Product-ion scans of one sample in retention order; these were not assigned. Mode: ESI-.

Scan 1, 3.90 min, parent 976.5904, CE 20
m/z (Th),rel_int
976.591,100
281.241,27
397.140,23
161.051,14
959.749,14
242.136,13
337.975,13
179.053,10
282.250,10
398.144,10
659.342,10
677.366,10
301.105,8

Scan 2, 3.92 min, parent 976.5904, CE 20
m/z (Th),rel_int
976.591,100
887.486,30
281.249,20
679.363,20
301.091,17
277.229,11
841.512,11
621.222,11
940.614,10
281.236,10
836.561,9
397.146,9
675.326,9
570.344,8

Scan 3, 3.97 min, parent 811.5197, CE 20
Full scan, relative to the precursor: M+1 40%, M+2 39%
m/z (Th),rel_int
712.745,100
811.526,90
712.669,38
277.219,19
235.084,12
712.504,10
509.303,7
764.523,7
712.807,6
712.882,6
278.243,6
712.959,5

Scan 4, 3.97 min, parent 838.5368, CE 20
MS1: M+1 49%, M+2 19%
m/z (Th),rel_int
280.240,100
695.447,91
277.209,89
277.228,85
279.228,33

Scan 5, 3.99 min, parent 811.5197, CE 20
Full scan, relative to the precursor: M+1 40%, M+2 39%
m/z (Th),rel_int
811.513,100
740.497,14
277.226,9

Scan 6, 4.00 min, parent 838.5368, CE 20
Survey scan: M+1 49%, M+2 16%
m/z (Th),rel_int
164.904,100
311.233,93
152.998,76
279.225,65
313.246,52
515.302,50
417.368,46
280.250,41

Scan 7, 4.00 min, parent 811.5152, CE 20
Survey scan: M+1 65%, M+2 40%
m/z (Th),rel_int
811.511,100
277.220,61
223.102,24
752.386,21
762.709,18
764.501,18

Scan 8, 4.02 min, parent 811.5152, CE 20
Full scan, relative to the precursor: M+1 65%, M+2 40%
m/z (Th),rel_int
754.133,100
163.037,56
657.545,48
753.419,46
277.225,40
752.383,32
516.188,27
265.227,25
740.541,20
312.228,19

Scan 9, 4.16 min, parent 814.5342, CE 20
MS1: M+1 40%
m/z (Th),rel_int
763.539,100
757.603,57
754.565,43
761.813,24
277.205,21
281.251,21
742.554,20
814.541,19
152.994,18
747.526,18
744.622,17
311.310,17

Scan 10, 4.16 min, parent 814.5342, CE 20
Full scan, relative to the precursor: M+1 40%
m/z (Th),rel_int
281.251,100
270.257,91
767.509,81
277.217,77
279.233,69
754.536,60
277.192,59
742.547,53
740.523,51
755.531,47
267.231,39
754.383,39
264.968,32
814.542,31

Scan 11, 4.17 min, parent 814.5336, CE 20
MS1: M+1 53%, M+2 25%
m/z (Th),rel_int
269.245,100
279.233,71
502.162,48
756.561,41
122.035,31
348.855,26
476.336,25
743.541,25
407.297,22
270.263,20
754.557,20
763.563,20
486.277,19
462.314,16

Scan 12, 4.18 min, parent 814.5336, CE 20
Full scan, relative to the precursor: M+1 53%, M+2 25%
m/z (Th),rel_int
740.513,100
277.223,93
277.262,65
812.641,56
741.685,51
280.237,50
279.234,49
814.532,47
149.897,38
743.533,35
191.036,33
269.254,30
165.058,28
797.457,21

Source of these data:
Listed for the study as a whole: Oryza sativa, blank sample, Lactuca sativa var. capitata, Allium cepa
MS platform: Waters Xevo G2 Q-Tof
Sample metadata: tissue: leaf; organism: Laurus nobilis
Project: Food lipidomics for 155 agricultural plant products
